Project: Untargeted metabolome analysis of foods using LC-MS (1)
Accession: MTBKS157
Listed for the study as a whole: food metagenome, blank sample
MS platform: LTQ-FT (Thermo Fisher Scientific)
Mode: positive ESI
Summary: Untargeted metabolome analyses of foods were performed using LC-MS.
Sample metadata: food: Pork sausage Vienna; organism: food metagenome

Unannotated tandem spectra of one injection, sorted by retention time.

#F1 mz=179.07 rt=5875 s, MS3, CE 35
mz,intensity
161.2383,100
120.8805,45
109.0671,44
78.9096,35
105.0779,29
72.7475,28
94.9926,21
92.9366,21
133.0744,16
96.7152,15
118.7067,11
123.2246,11
106.9928,7
54.8930,7
90.9549,7
84.7770,6
80.9852,4

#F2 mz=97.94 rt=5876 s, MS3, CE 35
mz,intensity
69.9640,100
55.8880,36

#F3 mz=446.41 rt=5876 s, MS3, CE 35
mz,intensity
292.3214,100

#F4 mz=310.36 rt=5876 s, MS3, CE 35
mz,intensity
292.3997,100
228.2393,29
282.0889,25
100.0618,19
214.3060,16
111.7087,14
109.1554,14
198.6721,13
196.1486,12
240.4240,11
266.2146,11
111.0369,10
122.9590,10
172.4751,9
94.9572,6
168.2274,4

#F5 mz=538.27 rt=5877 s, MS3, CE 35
mz,intensity
453.1517,100
510.3670,50
425.2454,29
364.2554,17
371.3159,14
336.2796,10
187.1409,10
520.4274,7
427.2787,7
377.1473,6
407.1953,6
416.3574,5
388.1998,5
435.2355,5
331.1744,5
390.3093,4
219.1383,4
305.1923,4
426.2083,4
255.0439,4
332.2476,3
511.2900,3
496.4297,3
275.1440,3
351.1430,3
279.0012,3
454.2288,3
411.2020,3

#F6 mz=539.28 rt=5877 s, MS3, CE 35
mz,intensity
454.1893,100
511.3609,70
426.2656,48
436.1824,27
398.3824,19
365.0999,17
364.2454,16
521.3948,16
363.1588,15
453.1171,11
435.1669,10
371.4177,9
319.1600,9
372.2434,9
438.3208,8
408.2539,8
456.2115,8
404.0848,8
497.3587,7
337.4228,7
455.3611,7
428.4791,6
339.2581,5
386.2623,5
378.2380,5
302.9734,5
237.1570,5
370.1055,4

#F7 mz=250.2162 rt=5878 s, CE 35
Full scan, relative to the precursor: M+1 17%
mz,intensity
179.0926,100
180.1192,65
94.9667,39
161.1544,37
98.0010,36
196.2005,35
197.2472,26
106.9189,22
119.0277,18
232.1080,16
152.0591,15
123.9585,14
78.8721,14
133.1019,13
120.9351,12
109.1045,12
96.9623,12
96.1011,12
105.0247,12
222.1977,11
98.9014,9
93.0056,9
166.0101,8
133.9409,8
109.9320,8
71.9170,7
90.9680,7
137.0085,7

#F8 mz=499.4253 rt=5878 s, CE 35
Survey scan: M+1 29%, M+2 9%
mz,intensity
250.2163,100
455.5029,3
481.2306,2
440.4925,2

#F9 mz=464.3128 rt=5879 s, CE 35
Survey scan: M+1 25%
mz,intensity
446.3096,100
310.3771,34
292.3590,4
390.4218,4

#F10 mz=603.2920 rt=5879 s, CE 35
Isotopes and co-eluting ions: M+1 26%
mz,intensity
361.4238,100
287.3497,82
269.2323,73
585.4520,54
317.2559,21
536.8334,18
557.5476,18
491.1450,13
441.0905,13
371.0878,12
395.9919,11
335.2342,11
490.1467,7
399.7102,6
280.2432,5
575.3007,5
573.2688,5
401.2571,4
560.1365,4
584.0579,4
199.0234,4
242.9667,3
547.3200,3
261.0968,3
462.6506,3
434.0443,3
245.1418,3
433.3995,3

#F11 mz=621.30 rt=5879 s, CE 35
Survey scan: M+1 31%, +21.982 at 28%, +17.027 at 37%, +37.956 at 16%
mz,intensity
603.4038,100
536.3529,35
418.6860,15
543.3879,15
604.0571,12
593.4041,12
255.2121,12
588.7474,11
507.8083,10
557.2543,10
238.1303,10
584.1998,10
527.4658,10
602.2299,10
562.8873,8
523.0129,8
574.1240,7
561.6679,7
453.2372,7
284.2068,7
331.3580,7
589.4927,6
481.2422,6
372.1083,6
484.6628,6
241.2658,6
518.2672,6
415.2478,5

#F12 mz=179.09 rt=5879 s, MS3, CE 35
mz,intensity
95.0500,100
106.9924,86
161.1275,82
151.0380,54
93.2164,30
132.9891,19
58.8918,16
105.0407,16
78.7808,12
109.3058,11
119.0542,11
135.1267,9
70.8282,7
122.9075,3

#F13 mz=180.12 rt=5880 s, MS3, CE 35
mz,intensity
107.9821,100
95.0782,80
112.2980,60
162.0675,51
110.0496,44
81.1199,43
95.8041,39
93.0550,39
78.9959,27
109.1073,24
73.7127,23
145.3766,20
122.3325,12
120.9382,12
94.0335,11
96.9409,6

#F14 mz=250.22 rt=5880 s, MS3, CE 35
mz,intensity
196.0597,100
179.2061,80
96.8118,74
81.1540,47
138.1670,32
109.1566,26
78.9579,25
94.9819,20
125.8159,14
161.1745,14
107.2211,12
98.1264,11

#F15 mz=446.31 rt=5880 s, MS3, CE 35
mz,intensity
292.3601,100

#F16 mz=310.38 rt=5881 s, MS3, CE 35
mz,intensity
292.3395,100
128.0404,48
108.9557,27
94.8774,18
266.2695,15
236.3253,12
111.0220,10
290.6277,9
96.9175,8
100.0810,7
208.3836,6
242.1493,5
248.0016,5

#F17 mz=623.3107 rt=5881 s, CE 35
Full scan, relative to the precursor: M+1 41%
mz,intensity
538.2666,100
251.2218,14
510.2420,13
312.2833,11
475.2650,11
453.2306,10
390.2460,4
425.3214,4
416.2644,3
227.1573,2
364.2399,2
501.2620,2

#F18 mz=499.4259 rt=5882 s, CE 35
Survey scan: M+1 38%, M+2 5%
mz,intensity
250.2967,100
481.4334,9
439.3244,6
309.2764,3
425.1622,3
440.4454,2

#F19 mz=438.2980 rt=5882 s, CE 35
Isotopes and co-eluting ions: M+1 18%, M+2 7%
mz,intensity
420.3136,100
284.3376,32
266.3109,5
395.1592,3

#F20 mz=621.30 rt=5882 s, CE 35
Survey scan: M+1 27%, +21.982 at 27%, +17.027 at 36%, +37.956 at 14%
mz,intensity
603.4954,100
602.6623,100
361.3333,41
572.0709,39
467.5415,34
390.0703,27
269.1764,25
536.4286,21
535.5544,20
379.3978,19
316.9360,18
561.4894,18
506.2851,18
515.5199,17
613.2416,16
480.2313,15
383.8680,15
530.3453,14
236.0671,14
560.6187,12
478.5830,12
221.0706,12
334.3794,12
589.1181,11
310.0169,11
441.5207,10
444.2337,10
340.2569,10

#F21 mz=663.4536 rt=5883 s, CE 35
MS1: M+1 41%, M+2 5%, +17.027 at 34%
mz,intensity
607.3510,100
551.4329,52
495.4576,6

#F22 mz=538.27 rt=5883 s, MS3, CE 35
mz,intensity
453.2163,100
510.3915,80
425.3160,47
371.1748,25
416.2015,24
520.2269,16
364.2012,14
336.2504,12
409.4680,11
397.1772,9
383.2006,9
494.4526,9
395.4938,8
496.2518,7
362.3806,7
407.4920,7
399.2901,7
255.1367,6
403.0771,6
435.1853,6
333.2147,6
184.9845,6
201.1819,5
225.1587,5
277.1349,5
305.0889,5
341.2711,5
219.2133,5

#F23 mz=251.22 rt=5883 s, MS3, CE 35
mz,intensity
166.1026,100
167.9051,8
172.7265,4

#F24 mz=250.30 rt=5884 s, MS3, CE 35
mz,intensity
96.9734,100
178.9535,83
93.1876,71
119.0129,68
137.0757,56
105.2586,38
94.8510,36
73.0463,31
109.1505,29
207.0758,29
208.2849,28
120.9512,19
78.9298,14
196.4878,13
123.1661,12
81.0404,11
71.9178,9

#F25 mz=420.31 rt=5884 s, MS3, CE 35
mz,intensity
266.3726,100

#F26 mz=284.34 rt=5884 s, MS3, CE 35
mz,intensity
266.4120,100
240.2892,12
83.1573,9
97.0274,6
101.6183,4

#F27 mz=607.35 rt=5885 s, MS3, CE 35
mz,intensity
551.3190,100
495.3536,25

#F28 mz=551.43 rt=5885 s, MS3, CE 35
mz,intensity
495.3574,100
439.2449,5

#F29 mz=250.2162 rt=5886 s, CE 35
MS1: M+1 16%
mz,intensity
179.0022,100
94.9756,67
160.9989,52
97.9566,48
196.1539,40
119.0584,23
92.9370,23
132.8902,21
78.9905,18
104.8724,17
121.0686,15
152.0404,14
107.0146,13
232.2136,13
77.0614,12
109.0221,11
123.9055,10
123.0391,9
180.0512,8
138.1065,7
194.1694,7
137.1220,7
96.9324,7
182.2138,7
205.9770,6
154.1195,6
140.0909,6
71.9233,5

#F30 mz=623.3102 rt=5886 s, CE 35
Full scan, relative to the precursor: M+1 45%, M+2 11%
mz,intensity
538.3286,100
475.3127,15
510.3345,14
251.1423,11
453.1712,10
312.2288,6
425.2399,5
227.0854,3
520.2604,3
416.2083,3
390.2438,2

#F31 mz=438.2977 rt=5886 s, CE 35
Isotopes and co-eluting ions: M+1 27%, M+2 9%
mz,intensity
420.3031,100

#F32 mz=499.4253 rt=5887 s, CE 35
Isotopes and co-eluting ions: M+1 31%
mz,intensity
250.2282,100
439.4102,18
481.3672,7
440.3266,5
450.4257,3
455.2863,3
367.1335,2
318.3692,2
482.4848,2
430.7761,2

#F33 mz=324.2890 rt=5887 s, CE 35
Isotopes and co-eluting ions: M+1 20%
mz,intensity
268.2373,100
245.2179,19
263.1811,9
186.0430,5
161.0654,4
200.0774,4
147.0194,3
157.8547,3
226.0898,2
246.9986,2
212.1638,2
135.0802,2
219.0927,2

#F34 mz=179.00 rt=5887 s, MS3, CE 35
mz,intensity
97.0810,100
92.9862,60
107.0428,49
95.0091,41
137.0061,25
161.1546,24
177.2747,23
90.9587,14
78.7249,13
108.9895,11

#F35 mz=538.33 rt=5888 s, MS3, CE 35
mz,intensity
453.1635,100
425.2748,73
510.4990,57
371.3636,29
519.9510,20
416.2502,19
520.5955,17
390.1580,14
364.1718,14
305.4272,12
331.3071,12
397.3099,9
303.0452,8
255.0810,7
336.3027,7
427.2844,7
378.3813,6
496.3010,6
281.1153,6
377.3725,6
249.0588,6
307.0488,5
219.1213,5
277.4283,5
494.3266,5
369.6000,5
395.4077,5
275.3019,4

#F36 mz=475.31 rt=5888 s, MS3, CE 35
mz,intensity
390.1761,100
251.1836,95
165.9930,47
225.1604,45
392.3543,41
383.5021,6
362.1448,4

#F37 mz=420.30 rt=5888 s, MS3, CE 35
mz,intensity
266.3703,100

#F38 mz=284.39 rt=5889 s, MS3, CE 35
mz,intensity
266.3977,100
84.2327,18
240.7158,17
106.4380,9
80.9209,8

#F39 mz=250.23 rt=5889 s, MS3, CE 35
mz,intensity
133.0710,100
107.1355,85
118.9615,75
105.0054,69
98.0302,65
179.2296,56
182.2304,32
161.1787,26

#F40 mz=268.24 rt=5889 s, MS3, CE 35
mz,intensity
212.1116,100
184.0545,2

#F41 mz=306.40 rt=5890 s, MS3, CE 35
mz,intensity
132.9638,100
263.5283,67
220.8476,67
288.2408,60
207.9778,49
152.3628,47
279.2492,41
98.1234,40
222.3927,33
90.8035,29
150.4228,29
176.2162,26
210.1122,24
216.9795,24
250.1316,22
142.1434,18
277.8653,15
121.3037,14
247.3392,11
235.9606,10

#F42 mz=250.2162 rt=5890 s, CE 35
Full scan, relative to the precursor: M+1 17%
mz,intensity
179.0328,100
94.8709,44
196.2070,34
97.8937,28
161.0070,21
119.0912,14
124.0245,13
232.2614,12
96.8767,11
107.0688,10
121.0741,10
104.9621,10
152.0628,9
133.0560,8
93.0066,8
233.1603,6
222.2824,5
180.1636,5
109.0497,5
80.9189,5
122.8996,5
72.0531,4
165.9669,4
78.9798,4
137.0509,4
164.9787,3
113.9948,3
138.0703,3

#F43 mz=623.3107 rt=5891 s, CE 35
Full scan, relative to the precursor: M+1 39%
mz,intensity
538.2774,100
475.3289,12
510.3538,12
251.2049,9
453.1523,8
312.2527,6
390.2845,4
425.3174,3
540.3497,2
520.3989,2
364.2363,2
605.3946,2

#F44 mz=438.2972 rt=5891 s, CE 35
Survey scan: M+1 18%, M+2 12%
mz,intensity
420.3278,100
266.3199,4
395.1884,2

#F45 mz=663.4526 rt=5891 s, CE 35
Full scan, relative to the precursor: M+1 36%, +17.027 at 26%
mz,intensity
607.4002,100
551.3951,52
495.2588,5

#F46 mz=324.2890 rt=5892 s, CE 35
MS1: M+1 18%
mz,intensity
307.3648,100
268.2322,98
306.3445,90
263.2587,38
245.0864,19
240.2198,14
150.9183,6
171.9756,6
241.9365,5
142.1322,4
123.0830,4
128.0506,4
165.0469,4
141.0789,3

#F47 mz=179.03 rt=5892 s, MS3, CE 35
mz,intensity
94.9945,100
107.0856,99
161.0637,98
80.8152,58
120.8445,40
78.9941,35
134.9184,32
109.0828,31
133.3782,27
97.0977,26
119.0868,12
93.0494,10

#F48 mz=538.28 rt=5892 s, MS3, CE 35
mz,intensity
453.2152,100
510.2939,75
425.3589,47
520.4075,26
371.2234,23
416.3307,18
390.1892,16
435.2638,14
364.2639,13
397.1648,11
409.3517,11
377.1085,10
407.2259,9
496.2966,9
255.1239,9
331.0859,9
279.1520,9
427.1633,8
166.1713,8
362.2771,8
511.3519,8
383.3280,7
303.1131,7
306.9654,6
281.1299,6
192.0649,6
305.1344,5
292.9854,5

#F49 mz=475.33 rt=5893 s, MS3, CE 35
mz,intensity
390.2334,100
225.2955,57
251.3814,54
362.3670,29
392.3133,20
305.2156,11
464.6487,10
166.2490,9

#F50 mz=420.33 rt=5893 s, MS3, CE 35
mz,intensity
266.2940,100

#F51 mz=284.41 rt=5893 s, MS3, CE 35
mz,intensity
266.3591,100
257.7352,9
240.4469,8
83.8577,5
125.0940,3
